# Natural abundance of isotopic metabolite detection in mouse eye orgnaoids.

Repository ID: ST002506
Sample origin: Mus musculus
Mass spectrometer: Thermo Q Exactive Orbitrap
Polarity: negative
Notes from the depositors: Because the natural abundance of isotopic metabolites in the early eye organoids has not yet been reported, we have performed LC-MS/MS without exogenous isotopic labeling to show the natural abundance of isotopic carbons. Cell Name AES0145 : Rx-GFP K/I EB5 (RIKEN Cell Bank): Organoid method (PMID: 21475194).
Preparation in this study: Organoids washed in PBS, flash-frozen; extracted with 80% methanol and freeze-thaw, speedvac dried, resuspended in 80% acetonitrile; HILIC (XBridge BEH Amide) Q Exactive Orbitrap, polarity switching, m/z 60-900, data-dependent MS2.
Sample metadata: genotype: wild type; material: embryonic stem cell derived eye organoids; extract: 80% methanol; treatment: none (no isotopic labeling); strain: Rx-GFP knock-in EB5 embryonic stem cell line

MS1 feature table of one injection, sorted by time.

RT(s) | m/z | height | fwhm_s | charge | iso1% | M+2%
720 | 471.0341 | 1.0e6 | 218 | - | - | -
720 | 61.2282 | 6.3e5 | 95 | - | - | -
720 | 141.0365 | 4.7e5 | 18 | - | - | -
720 | 581.0435 | 3.9e5 | 113 | 1 | 18 | -
720 | 608.9910 | 2.1e5 | 55 | - | - | -
720 | 838.0506 | 2.0e5 | 31 | - | - | -
720 | 500.9769 | 1.9e5 | 13 | - | - | -
720 | 282.9753 | 1.5e5 | 63 | - | - | -
720 | 305.1654 | 1.4e5 | 13 | - | - | -
720 | 469.0638 | 1.4e5 | 27 | - | - | -
720 | 336.0369 | 1.3e5 | 115 | - | - | -
720 | 814.0239 | 1.2e5 | 132 | - | - | -
720 | 131.0447 | 1.1e5 | 19 | - | - | -
720 | 604.0148 | 1.1e5 | 15 | - | - | -
720 | 728.0250 | 1.0e5 | 19 | - | - | -
720 | 171.0464 | 8.0e4 | 21 | - | - | -
720 | 387.2299 | 7.8e4 | 13 | - | - | -
720 | 718.0502 | 7.8e4 | 23 | - | - | -
720 | 823.0152 | 6.9e4 | 16 | - | - | -
720 | 117.2597 | 6.2e4 | 47 | - | - | -
722 | 140.8422 | 5.4e5 | 42 | - | - | -
722 | 116.0673 | 1.3e5 | 18 | - | - | -
722 | 469.0017 | 1.2e5 | 15 | - | - | -
722 | 198.1500 | 1.1e5 | 98 | - | - | -
722 | 223.3707 | 1.1e5 | 50 | - | - | -
722 | 870.5001 | 1.0e5 | 19 | - | - | -
722 | 125.0242 | 8.7e4 | 10 | - | - | -
722 | 196.0726 | 7.8e4 | 45 | - | - | -
722 | 881.9759 | 7.7e4 | 10 | - | - | -
722 | 101.0614 | 7.6e4 | 18 | - | - | -
722 | 387.8287 | 6.4e4 | 10 | - | - | -
722 | 592.0290 | 5.2e4 | 15 | - | - | -
723 | 141.1931 | 9.4e5 | 15 | - | - | -
723 | 116.0627 | 1.5e5 | 40 | - | - | -
723 | 846.0379 | 1.4e5 | 63 | - | - | -
723 | 116.0763 | 1.3e5 | 6 | - | - | -
723 | 305.5845 | 1.2e5 | 24 | - | - | -
723 | 141.0462 | 1.2e5 | 15 | - | - | -
723 | 304.8785 | 1.2e5 | 47 | - | - | -
723 | 244.1131 | 1.1e5 | 53 | - | - | -
723 | 306.0764 | 1.0e5 | 13 | - | - | -
723 | 138.0563 | 9.8e4 | 53 | - | - | -
723 | 104.0360 | 8.4e4 | 13 | - | - | -
723 | 628.4797 | 8.3e4 | 10 | - | - | -
723 | 275.0124 | 7.6e4 | 16 | - | - | -
723 | 515.0135 | 6.6e4 | 27 | - | - | -
723 | 887.0376 | 5.1e4 | 15 | - | - | -
725 | 140.8395 | 6.5e5 | 13 | - | - | -
725 | 499.0391 | 4.7e5 | 166 | - | - | -
725 | 82.0033 | 1.9e5 | 13 | - | - | -
725 | 140.6665 | 1.2e5 | 68 | - | - | -
725 | 769.0293 | 1.1e5 | 29 | - | - | -
725 | 156.0668 | 1.0e5 | 27 | - | - | -
725 | 838.5536 | 1.0e5 | 29 | - | - | -
725 | 140.9874 | 9.8e4 | 26 | - | - | -
727 | 690.9976 | 1.3e5 | 58 | - | - | -
727 | 418.0401 | 1.2e5 | 127 | - | - | -
727 | 177.1249 | 8.2e4 | 26 | - | - | -
727 | 120.0568 | 7.3e4 | 23 | - | - | -
727 | 387.2339 | 6.1e4 | 18 | - | - | -
727 | 688.9479 | 6.0e4 | 10 | - | - | -
728 | 128.0046 | 6.2e5 | 298 | - | - | -
728 | 61.0204 | 3.4e5 | 77 | - | - | -
728 | 130.1278 | 1.4e5 | 40 | - | - | -
728 | 747.4920 | 8.8e4 | 23 | - | - | -
728 | 116.1052 | 7.3e4 | 24 | - | - | -
728 | 304.9946 | 6.5e4 | 18 | - | - | -
730 | 96.9610 | 6.9e5 | 8 | - | - | -
730 | 262.0696 | 2.1e5 | 15 | - | - | -
730 | 130.0508 | 1.9e5 | 53 | - | - | -
730 | 292.0107 | 1.8e5 | 95 | - | - | -
730 | 187.0016 | 6.8e4 | 58 | - | - | -
731 | 141.0607 | 9.9e5 | 6 | - | - | -
731 | 199.0781 | 1.4e5 | 111 | - | - | -
731 | 304.9994 | 1.2e5 | 36 | - | - | -
731 | 635.9653 | 8.5e4 | 16 | - | - | -
731 | 759.4756 | 7.7e4 | 11 | - | - | -
731 | 897.5029 | 7.4e4 | 57 | - | - | -
731 | 200.9728 | 6.6e4 | 13 | - | - | -
731 | 83.0253 | 6.3e4 | 21 | - | - | -
731 | 172.0982 | 6.1e4 | 10 | - | - | -
733 | 140.9985 | 3.8e5 | 24 | - | - | -
733 | 92.9287 | 9.9e4 | 16 | - | - | -
733 | 109.0406 | 9.5e4 | 118 | - | - | -
733 | 416.0526 | 9.1e4 | 32 | - | - | -
733 | 712.9660 | 5.2e4 | 10 | - | - | -
735 | 82.0033 | 2.2e5 | 15 | - | - | -
735 | 852.9583 | 6.3e4 | 11 | - | - | -
736 | 158.9887 | 1.9e5 | 163 | - | - | -
736 | 210.0077 | 1.1e5 | 164 | - | - | -
738 | 74.0248 | 5.9e5 | 8 | - | - | -
738 | 60.0180 | 7.7e4 | 34 | - | - | -
738 | 85.0298 | 6.2e4 | 19 | - | - | -
739 | 266.1442 | 5.4e5 | 642 | - | - | -
739 | 606.9990 | 1.4e5 | 29 | - | - | -
739 | 221.0599 | 1.3e5 | 16 | - | - | -
739 | 545.9713 | 9.3e4 | 27 | - | - | -
739 | 145.0793 | 7.8e4 | 10 | - | - | -
739 | 289.0099 | 7.6e4 | 13 | - | - | -
741 | 140.8398 | 5.9e5 | 11 | - | - | -
741 | 813.0202 | 5.0e5 | 160 | - | - | -
741 | 447.0619 | 4.1e5 | 15 | - | - | -
741 | 259.0223 | 3.2e5 | 19 | - | - | -
741 | 300.0009 | 2.9e5 | 15 | - | - | -
741 | 217.1651 | 2.1e5 | 208 | - | - | -
741 | 632.0202 | 1.3e5 | 13 | - | - | -
741 | 222.9314 | 1.2e5 | 55 | - | - | -
741 | 468.0114 | 1.1e5 | 15 | - | - | -
741 | 540.1021 | 1.1e5 | 74 | - | - | -
741 | 223.0052 | 1.1e5 | 10 | - | - | -
741 | 592.0286 | 1.0e5 | 23 | - | - | -
741 | 341.0259 | 1.0e5 | 23 | - | - | -
741 | 243.0419 | 9.3e4 | 16 | - | - | -
741 | 386.8218 | 8.5e4 | 36 | - | - | -
741 | 203.0233 | 8.2e4 | 15 | - | - | -
741 | 336.2229 | 8.2e4 | 19 | - | - | -
741 | 673.9779 | 8.1e4 | 26 | - | - | -
741 | 292.0025 | 8.0e4 | 21 | - | - | -
741 | 136.0521 | 7.6e4 | 31 | - | - | -
741 | 116.0381 | 7.2e4 | 71 | - | - | -
741 | 113.0486 | 6.2e4 | 13 | - | - | -
743 | 89.0222 | 5.5e5 | 48 | - | - | -
743 | 342.0445 | 5.5e5 | 15 | 1 | 16 | -
743 | 320.0622 | 3.2e5 | 15 | - | - | -
743 | 140.0119 | 2.3e5 | 16 | - | - | -
743 | 550.0127 | 1.5e5 | 13 | - | - | -
743 | 310.9912 | 1.5e5 | 16 | - | - | -
743 | 304.8821 | 1.3e5 | 66 | - | - | -
743 | 472.0378 | 1.2e5 | 126 | - | - | -
743 | 728.0267 | 1.2e5 | 13 | - | - | -
743 | 141.0659 | 1.0e5 | 10 | - | - | -
743 | 116.0362 | 9.7e4 | 86 | - | - | -
743 | 714.0238 | 9.5e4 | 11 | - | - | -
743 | 222.0149 | 9.3e4 | 24 | - | - | -
743 | 376.9954 | 8.4e4 | 16 | - | - | -
743 | 858.5204 | 7.7e4 | 44 | - | - | -
743 | 123.0483 | 6.8e4 | 48 | - | - | -
743 | 101.0613 | 6.0e4 | 13 | - | - | -
744 | 180.0666 | 6.5e5 | 8 | - | - | -
744 | 141.0259 | 6.2e5 | 235 | - | - | -
744 | 89.0025 | 2.8e5 | 32 | - | - | -
744 | 141.0306 | 2.1e5 | 44 | - | - | -
744 | 295.0048 | 1.4e5 | 27 | - | - | -
744 | 89.0302 | 1.4e5 | 5 | - | - | -
744 | 424.0473 | 1.3e5 | 10 | - | - | -
744 | 113.0243 | 1.0e5 | 11 | - | - | -
744 | 302.0520 | 6.9e4 | 11 | - | - | -
746 | 191.0196 | 6.2e5 | 21 | - | - | -
746 | 364.0260 | 1.8e5 | 13 | - | - | -
746 | 144.0456 | 1.3e5 | 23 | - | - | -
746 | 121.0408 | 7.8e4 | 48 | - | - | -
746 | 138.0563 | 7.7e4 | 10 | - | - | -
746 | 278.0617 | 5.6e4 | 11 | - | - | -
748 | 82.0033 | 2.3e5 | 10 | - | - | -
748 | 294.9921 | 1.6e5 | 21 | - | - | -
748 | 140.9270 | 8.6e4 | 58 | - | - | -
748 | 213.0015 | 8.3e4 | 16 | - | - | -
748 | 718.0511 | 7.5e4 | 13 | - | - | -
748 | 837.9861 | 6.4e4 | 34 | - | - | -
749 | 142.0224 | 2.9e5 | 15 | - | - | -
749 | 747.9927 | 1.3e5 | 26 | - | - | -
749 | 123.0562 | 1.1e5 | 23 | - | - | -
749 | 136.0515 | 9.2e4 | 40 | - | - | -
749 | 118.0297 | 8.5e4 | 37 | - | - | -
749 | 304.9946 | 8.3e4 | 8 | - | - | -
749 | 120.0568 | 7.7e4 | 37 | - | - | -
749 | 125.0242 | 7.0e4 | 29 | - | - | -
749 | 129.0385 | 6.1e4 | 37 | - | - | -
749 | 135.0509 | 5.7e4 | 13 | - | - | -
751 | 89.1133 | 1.9e5 | 21 | - | - | -
751 | 140.9916 | 1.1e5 | 68 | - | - | -
751 | 469.0638 | 1.1e5 | 8 | - | - | -
751 | 88.9371 | 1.0e5 | 50 | - | - | -
751 | 420.0474 | 9.5e4 | 40 | - | - | -
751 | 377.0079 | 6.4e4 | 16 | - | - | -
752 | 141.1932 | 9.9e5 | 8 | - | - | -
752 | 469.0017 | 1.4e5 | 11 | - | - | -
752 | 262.0695 | 1.2e5 | 23 | - | - | -
752 | 223.0355 | 1.0e5 | 10 | - | - | -
752 | 305.1618 | 7.9e4 | 23 | - | - | -
752 | 129.9307 | 7.3e4 | 11 | - | - | -
752 | 357.0153 | 7.2e4 | 27 | - | - | -
752 | 398.9898 | 6.8e4 | 13 | - | - | -
754 | 89.0026 | 2.9e5 | 19 | - | - | -
754 | 130.0924 | 2.5e5 | 32 | - | - | -
754 | 89.0286 | 1.7e5 | 13 | - | - | -
754 | 374.0143 | 1.2e5 | 124 | - | - | -
754 | 676.9966 | 1.1e5 | 16 | - | - | -
754 | 418.9740 | 1.1e5 | 100 | - | - | -
754 | 131.0447 | 1.0e5 | 45 | - | - | -
756 | 74.0248 | 7.1e5 | 6 | - | - | -
756 | 130.0507 | 1.6e5 | 21 | - | - | -
756 | 701.0269 | 1.1e5 | 152 | - | - | -
756 | 68.0141 | 9.6e4 | 24 | - | - | -
756 | 275.0123 | 8.7e4 | 34 | - | - | -
757 | 776.5156 | 1.2e5 | 23 | - | - | -
759 | 755.9822 | 1.3e5 | 118 | - | - | -
759 | 173.0317 | 8.7e4 | 44 | - | - | -
759 | 141.0469 | 8.4e4 | 13 | - | - | -
759 | 222.6677 | 7.8e4 | 11 | - | - | -
